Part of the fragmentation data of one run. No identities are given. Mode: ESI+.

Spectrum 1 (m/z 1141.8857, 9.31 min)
651.5292: 100
792.5477: 12
803.5421: 7
804.5514: 75
1141.8826: 74

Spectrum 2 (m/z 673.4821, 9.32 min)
358.3386: 38
638.6172: 100
640.6362: 12
664.6367: 13

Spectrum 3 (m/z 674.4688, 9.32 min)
359.3440: 16
639.6187: 100
640.6233: 6
657.6295: 3

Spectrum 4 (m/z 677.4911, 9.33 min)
360.3522: 15
361.3550: 19
362.3578: 5
640.6288: 4
641.6281: 98
642.6329: 100
660.6372: 2

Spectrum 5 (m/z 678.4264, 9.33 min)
360.3511: 5
361.3535: 11
362.3589: 9
640.6278: 2
641.6163: 2
641.6431: 3
642.6324: 100
643.6337: 32
660.6529: 3

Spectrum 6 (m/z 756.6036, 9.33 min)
337.2395: 13
338.2276: 1
355.2489: 7
397.2948: 2
415.3029: 2
603.5407: 2
696.5826: 31
714.5765: 1
754.1698: 1
756.6008: 100

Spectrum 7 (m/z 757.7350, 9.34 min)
100.1125: 18
337.2373: 6
337.2584: 1
338.2469: 6
355.2455: 3
355.2686: 1
356.2556: 2
360.3521: 1
361.3615: 1
373.2515: 1
398.2987: 1
532.0040: 1
532.4864: 7
675.5785: 1
684.6143: 3
696.5768: 1
697.5839: 26
698.4753: 5
699.5263: 1
715.5842: 1
715.6182: 2
757.7346: 100

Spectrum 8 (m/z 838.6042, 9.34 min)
419.2417: 12
644.5089: 3
651.5361: 2
652.5403: 2
653.5398: 10
680.5987: 2
680.6270: 3
761.5135: 10
773.5367: 3
778.5838: 100
791.5538: 3

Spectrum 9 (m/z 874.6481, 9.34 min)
217.0175: 46
545.4974: 4
680.6182: 100
874.6435: 93

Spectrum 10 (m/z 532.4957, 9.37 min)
81.0715: 1
123.1169: 7
195.0353: 1
495.4500: 1
495.9505: 2
515.3537: 1
530.7883: 1
532.4951: 100

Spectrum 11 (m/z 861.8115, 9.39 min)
195.0339: 2
530.7708: 2
531.4849: 4
531.9872: 14
532.4934: 100
532.9946: 97
533.4988: 3
562.4488: 2
681.6115: 3
801.4563: 9
801.5698: 3
861.8055: 54

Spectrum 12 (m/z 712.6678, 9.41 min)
59.0635: 52
60.0692: 4
123.1226: 5
195.0356: 10
217.0193: 8
425.3647: 9
439.3636: 6
439.3816: 27
453.3729: 27
453.3943: 35
467.4135: 72
481.4214: 58
495.4417: 100
495.4798: 6
509.4397: 38
509.4666: 13
517.4669: 26
518.3914: 10
523.4599: 29
652.5242: 11

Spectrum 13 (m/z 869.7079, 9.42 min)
59.0629: 6
195.0361: 1
299.9311: 1
582.5306: 1
600.5009: 3
600.5284: 1
652.5476: 1
678.6456: 2
787.5306: 1
807.6019: 3
809.3078: 1
809.5576: 1
809.6100: 1
811.6075: 7
822.5021: 2
834.7303: 3
849.6159: 1
852.7741: 1
869.7131: 100

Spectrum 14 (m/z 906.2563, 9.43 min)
207.0304: 1
221.0836: 3
225.0423: 1
266.9968: 1
281.0508: 4
295.1029: 1
299.0612: 1
341.0170: 5
355.0693: 15
359.0281: 1
369.1201: 1
400.9831: 1
415.0350: 2
429.0872: 20
489.0532: 1
503.1077: 2
577.1284: 1
651.1409: 1
889.2211: 2
906.2559: 100

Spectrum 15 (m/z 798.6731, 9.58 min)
155.0688: 11
197.0809: 7
198.0838: 7
199.0874: 3
213.0392: 6
217.0176: 3
227.0565: 60
245.0613: 2
259.0829: 34
411.0457: 15
497.3387: 7
511.3620: 75
747.5053: 3
749.6243: 6
780.6217: 4
781.6516: 90
798.6713: 100

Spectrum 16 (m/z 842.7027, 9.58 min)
395.3188: 1
397.2914: 5
397.3297: 1
411.3068: 3
413.2931: 1
423.3067: 1
425.3251: 4
439.3330: 1
495.4263: 2
523.4696: 20
537.4807: 5
551.5013: 2
626.5526: 1
628.5359: 1
652.5510: 2
655.5695: 1
656.5783: 1
657.5620: 2
670.5512: 1
678.6081: 2
793.6007: 2
842.7038: 100

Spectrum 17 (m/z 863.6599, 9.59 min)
69.0460: 17
195.0415: 2
669.6434: 1
744.6103: 2
744.6329: 3
781.6376: 2
803.4297: 3
804.6743: 2
863.6649: 100

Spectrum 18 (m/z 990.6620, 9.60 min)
116.9675: 7
134.9771: 2
195.0355: 96
195.0558: 2
196.0404: 15
655.5643: 2
678.6136: 3
796.7695: 7
886.5521: 3
895.4980: 2
909.5217: 14
927.5303: 13
990.6518: 100

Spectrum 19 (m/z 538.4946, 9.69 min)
123.1172: 3
195.0317: 6
207.0304: 2
222.0783: 2
223.0633: 4
238.9959: 3
240.0061: 2
281.0506: 8
283.0515: 5
344.2358: 4
344.2620: 1
372.1878: 2
417.0343: 2
478.2163: 2
497.3042: 2
501.9491: 4
505.1052: 2
521.1173: 5
521.1454: 2
521.5143: 3
521.5289: 3
538.4937: 100

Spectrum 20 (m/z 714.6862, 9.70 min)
59.0617: 5
313.2721: 2
393.2346: 5
441.3232: 2
455.3409: 1
455.3816: 4
520.4786: 8
551.4861: 4
551.5242: 2
599.5083: 24
632.5746: 5
641.5850: 4
641.6102: 5
679.5702: 2
679.6400: 3
696.6497: 1
697.5142: 3
697.6763: 2
714.6925: 100

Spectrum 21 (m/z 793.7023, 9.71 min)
59.0628: 11
184.0745: 3
493.4155: 1
519.4424: 1
521.4575: 2
546.5083: 2
549.4786: 2
599.3477: 1
651.5176: 1
651.5418: 2
652.5345: 33
652.5769: 1
734.5549: 1
735.5736: 15
758.6187: 2
776.5240: 1
776.6288: 1
776.6822: 1
793.6967: 100

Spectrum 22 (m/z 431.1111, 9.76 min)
116.9678: 19
134.9771: 4
152.9902: 3
195.0354: 78
237.0822: 100
431.1109: 11

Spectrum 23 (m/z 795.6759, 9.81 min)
59.0615: 100
59.0687: 78
195.0353: 63
601.5589: 83
722.6765: 61

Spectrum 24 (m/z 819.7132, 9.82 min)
59.0626: 13
59.0897: 1
60.0346: 1
184.0767: 4
195.0336: 2
548.4723: 2
634.5707: 3
760.5654: 1
761.5352: 1
761.5877: 24
819.7141: 100

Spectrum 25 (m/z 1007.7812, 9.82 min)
59.0626: 4
59.0717: 1
680.6335: 1
681.6329: 2
813.6107: 2
813.6710: 1
813.7750: 36
813.8068: 16
906.4402: 1
922.5364: 1
925.8079: 2
947.5294: 1
947.5645: 3
947.6211: 1
947.6489: 1
954.6064: 1
990.7396: 1
1007.7745: 100

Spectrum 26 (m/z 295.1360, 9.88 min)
116.9683: 57
134.9784: 8
195.0353: 100
237.0831: 95

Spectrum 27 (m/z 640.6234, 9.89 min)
57.0727: 5
69.0709: 2
85.1058: 2
339.3211: 3
353.3258: 5
353.3404: 16
367.3536: 81
381.3705: 17
395.3880: 18
446.2706: 10
521.5245: 52
605.5546: 4
623.6183: 8
640.6171: 100

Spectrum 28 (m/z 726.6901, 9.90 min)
195.0332: 3
313.2669: 3
327.2775: 2
453.4000: 8
453.4225: 6
531.2617: 6
531.4943: 9
532.2853: 11
666.6626: 7
668.4712: 2
685.4263: 9
691.6566: 77
726.6890: 100

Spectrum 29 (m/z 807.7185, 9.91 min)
59.0631: 13
184.0705: 3
253.0903: 1
535.4763: 1
547.0104: 1
648.5635: 2
703.6248: 1
722.4997: 1
747.6525: 2
772.6355: 1
790.6435: 2
807.7091: 100

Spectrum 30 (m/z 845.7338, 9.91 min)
59.0634: 3
123.1165: 1
195.0414: 1
252.1806: 1
266.2145: 1
561.4894: 4
561.5132: 2
577.4948: 4
577.5135: 1
609.3325: 1
609.3547: 1
681.6259: 4
785.5781: 3
845.7387: 100

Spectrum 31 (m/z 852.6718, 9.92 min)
134.9752: 4
195.0364: 36
195.0512: 12
453.3654: 3
551.4905: 25
579.5117: 15
579.5377: 9
787.5869: 30
787.6304: 18
792.4958: 11
801.6183: 51
801.6522: 11
817.5380: 4
817.6491: 100
817.6885: 42
819.6317: 12
819.6519: 34
819.6841: 7
835.6468: 22

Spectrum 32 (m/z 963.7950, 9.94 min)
59.0625: 4
727.7158: 2
769.5788: 2
769.7452: 21
797.6779: 1
818.7094: 1
859.5936: 1
901.4929: 1
903.4962: 1
903.6127: 2
960.6776: 1
963.7930: 100

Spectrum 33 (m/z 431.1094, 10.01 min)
116.9679: 20
134.9797: 4
195.0361: 77
237.0827: 100
305.0085: 4

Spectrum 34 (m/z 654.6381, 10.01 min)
97.0992: 5
353.3355: 6
367.3513: 13
367.3645: 52
381.3688: 44
395.3864: 67
395.4033: 12
409.3957: 35
535.5444: 100
637.3114: 17
654.6420: 38

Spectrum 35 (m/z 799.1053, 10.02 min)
217.0171: 54
393.0332: 2
411.0443: 100
545.5055: 3
587.0511: 4
587.0718: 3
605.0719: 32
659.6594: 5
725.6945: 6
785.7617: 2
799.0994: 17

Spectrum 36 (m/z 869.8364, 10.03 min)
311.2357: 5
312.2454: 4
313.2687: 1
523.4709: 31
524.4745: 42
595.4691: 6
596.4756: 10
598.4893: 2
623.5040: 4
624.5038: 11
730.7004: 1
787.6718: 1
804.4904: 1
809.6086: 2
811.6637: 3
822.5157: 2
834.6898: 1
852.6928: 2
852.7297: 7
869.8386: 100

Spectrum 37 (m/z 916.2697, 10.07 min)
223.0627: 3
225.0451: 5
281.0506: 10
341.0128: 17
355.0493: 9
355.0737: 22
356.0662: 11
371.1006: 26
372.1068: 12
429.0877: 24
430.0852: 11
445.1191: 20
446.1206: 5
447.1178: 5
503.1011: 7
519.1278: 9
545.4992: 13
545.5184: 6
659.9212: 5
742.0273: 5
898.7706: 4
916.2571: 100

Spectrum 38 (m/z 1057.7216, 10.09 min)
116.9682: 6
152.9947: 2
195.0349: 85
355.0659: 7
356.0739: 5
430.0898: 2
578.1246: 4
599.5174: 4
863.7254: 3
863.7636: 3
863.8030: 4
899.7080: 4
975.6698: 3
975.7277: 32
979.6110: 6
979.6577: 16
997.5231: 9
997.6732: 7
997.7111: 3
997.8226: 3
1054.4873: 3
1057.7095: 100

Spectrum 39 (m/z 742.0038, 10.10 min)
123.1154: 1
365.3391: 2
481.4166: 2
496.4352: 2
524.4747: 3
546.0112: 1
577.8452: 23
657.8015: 2
659.9044: 8
659.9389: 11
668.6174: 3
668.6445: 7
706.6657: 2
706.6819: 2
723.7224: 2
742.0040: 100

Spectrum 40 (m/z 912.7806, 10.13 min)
59.0632: 5
217.0087: 1
326.9727: 1
423.3357: 1
451.3472: 1
453.3463: 1
537.4952: 2
565.5195: 4
651.5525: 3
727.5634: 5
736.6525: 2
818.5257: 2
833.5243: 4
837.5126: 8
851.5699: 6
865.5977: 4
879.6075: 1
912.7805: 100

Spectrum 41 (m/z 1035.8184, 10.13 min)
195.0363: 4
799.6671: 3
799.7673: 4
799.8016: 7
841.6769: 2
841.8022: 100
915.8298: 2
925.7396: 2
950.7079: 8
950.7560: 3
975.7655: 2
986.7616: 5
991.6754: 2
1035.8153: 49

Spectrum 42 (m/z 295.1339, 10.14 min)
114.9543: 2
116.9683: 52
134.9781: 6
152.9892: 3
195.0356: 88
237.0823: 100
295.1359: 3

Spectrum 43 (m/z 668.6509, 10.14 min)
85.0702: 2
97.1026: 5
195.0355: 3
283.2592: 2
367.3595: 25
381.3756: 16
395.3890: 59
409.4033: 72
409.4336: 2
423.4194: 7
549.5547: 91
633.6631: 3
651.6103: 12
668.6581: 100

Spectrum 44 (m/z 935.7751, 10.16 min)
59.0633: 5
217.0167: 1
601.5091: 2
741.6589: 1
741.7117: 9
741.7426: 3
779.7433: 2
779.8162: 1
817.5369: 2
853.6745: 2
853.7219: 4
862.7808: 1
875.4785: 4
875.5125: 1
875.6629: 6
889.6462: 2
900.7623: 1
901.5567: 1
901.7093: 5
918.7688: 4
918.8093: 3
935.7859: 100

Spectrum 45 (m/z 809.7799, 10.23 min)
509.4546: 18
510.4559: 31
521.4530: 6
522.4561: 17
523.4657: 5
524.4707: 17
535.4692: 30
536.4727: 68
537.4869: 50
538.4890: 100
549.4857: 35
550.4885: 71
552.5042: 14
563.4984: 16
564.5059: 42
566.5209: 9
577.5127: 7
578.5189: 14
736.7013: 8
774.6111: 5
776.5984: 6
792.6221: 9

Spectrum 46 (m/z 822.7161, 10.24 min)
217.1992: 5
477.4445: 20
521.4504: 7
522.4567: 15
523.4559: 15
524.4684: 10
525.4789: 5
537.4772: 6
547.4783: 11
548.4758: 26
549.4813: 65
550.4899: 70
551.4933: 100
563.5041: 8
564.5032: 7
565.5122: 8
576.5146: 9
577.5189: 18
578.5212: 7
579.5143: 12
805.7069: 7
820.0937: 7

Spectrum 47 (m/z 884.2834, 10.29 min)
578.8120: 8
579.8184: 20
580.8285: 29
581.8333: 10
582.8360: 3
590.9016: 1
597.4775: 1
611.8430: 1
611.8768: 15
611.9233: 1
612.8835: 16
613.8574: 1
613.8798: 5
621.4890: 2
801.7021: 2
801.7141: 1
877.6900: 2
877.7198: 14
884.2764: 100

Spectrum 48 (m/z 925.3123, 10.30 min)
59.0624: 5
577.5114: 4
578.5239: 23
579.5109: 5
579.5317: 6
602.4995: 2
602.5681: 3
603.5159: 2
623.5161: 3
624.4953: 4
627.5400: 3
650.5220: 3
651.5341: 4
651.5447: 4
820.7691: 4
864.9409: 3
889.8073: 2
907.7545: 6
908.7719: 2
909.8560: 5
909.8782: 2
925.3087: 100

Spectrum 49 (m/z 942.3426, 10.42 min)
59.0645: 7
869.8360: 4
869.8610: 7
942.3454: 100

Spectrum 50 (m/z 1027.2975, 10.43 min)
195.0355: 42
196.0403: 23
241.1659: 13
282.0580: 3
341.0166: 10
355.0630: 64
356.0747: 36
357.0625: 3
371.0955: 50
445.1189: 11
445.1358: 11
680.5512: 5
681.5639: 13
795.7639: 5
798.7765: 54
799.7936: 29
800.8080: 5
921.3132: 5
1027.2965: 100

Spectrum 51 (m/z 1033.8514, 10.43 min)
237.0825: 5
797.7783: 100
839.7261: 2
839.8253: 13
1000.8123: 3
1033.8546: 29

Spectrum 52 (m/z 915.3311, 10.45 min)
609.8651: 7
610.8716: 58
611.8784: 61
612.8844: 40
613.8896: 16
614.8939: 2
912.3878: 1
915.3297: 100

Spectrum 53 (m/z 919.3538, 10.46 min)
612.8851: 12
613.8883: 80
614.8920: 93
615.9005: 16
916.3991: 4
919.3480: 100

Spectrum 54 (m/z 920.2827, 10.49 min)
612.8834: 3
613.8897: 43
614.8931: 98
615.8957: 100
616.8983: 5

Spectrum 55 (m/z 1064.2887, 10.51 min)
281.0511: 13
341.0231: 7
355.0688: 24
356.0701: 5
371.1016: 23
429.0842: 19
445.1213: 24
652.8799: 9
825.8237: 18
826.8024: 7
826.8294: 15
827.8257: 91
869.8653: 23
916.3282: 8
921.2818: 13
921.3369: 9
922.2978: 16
923.2911: 10
924.2837: 13
924.3124: 24
1004.2733: 12
1064.3007: 100

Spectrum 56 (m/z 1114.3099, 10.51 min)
217.0162: 8
801.7997: 2
919.2742: 5
920.2824: 100
1114.3115: 77

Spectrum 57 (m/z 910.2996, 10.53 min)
604.8402: 2
605.8417: 14
606.8466: 20
607.8518: 20
608.8580: 16
609.8633: 13
610.8713: 9
611.8809: 8
612.8865: 3
613.8979: 2
905.7597: 2
907.3456: 2
910.2989: 100

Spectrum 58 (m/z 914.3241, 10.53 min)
608.8569: 4
609.8648: 35
610.8713: 41
611.8777: 30
612.8826: 17
613.8899: 7
614.8942: 1
914.3243: 100

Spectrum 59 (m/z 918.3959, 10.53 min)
611.8983: 3
612.8848: 22
613.8893: 100
614.8973: 22
915.3878: 3

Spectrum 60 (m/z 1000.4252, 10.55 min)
100.1126: 7
655.5687: 3
915.2654: 3
918.2407: 8
918.2802: 38
1000.4255: 100

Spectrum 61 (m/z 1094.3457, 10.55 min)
116.9699: 2
195.0372: 71
196.0303: 2
825.8305: 3
899.8809: 2
899.9200: 2
921.2625: 3
923.2877: 2
924.2979: 1
929.7508: 4
998.7885: 7
1028.7948: 2
1028.8269: 22
1058.8820: 2
1058.9243: 2
1094.3469: 100

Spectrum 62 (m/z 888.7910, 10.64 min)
265.2535: 1
339.2867: 1
537.4853: 1
563.5013: 2
565.5206: 1
575.4984: 3
577.5202: 1
587.5013: 2
589.5153: 20
591.5333: 13
601.5172: 10
603.5303: 10
615.5316: 4
617.5515: 4
629.5483: 1
631.5660: 1
829.7254: 1
830.7285: 2
870.8563: 3
871.7687: 2
888.7976: 100

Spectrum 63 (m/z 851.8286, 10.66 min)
549.4848: 6
550.4885: 10
551.5020: 28
552.5043: 51
577.5174: 50
578.5203: 100
579.5317: 5
580.5352: 10
778.7413: 2
816.6570: 3

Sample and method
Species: Mus musculus
Method: positive ion mode
Material: Retina
Genotype: db/m control
Health: control
Dataset: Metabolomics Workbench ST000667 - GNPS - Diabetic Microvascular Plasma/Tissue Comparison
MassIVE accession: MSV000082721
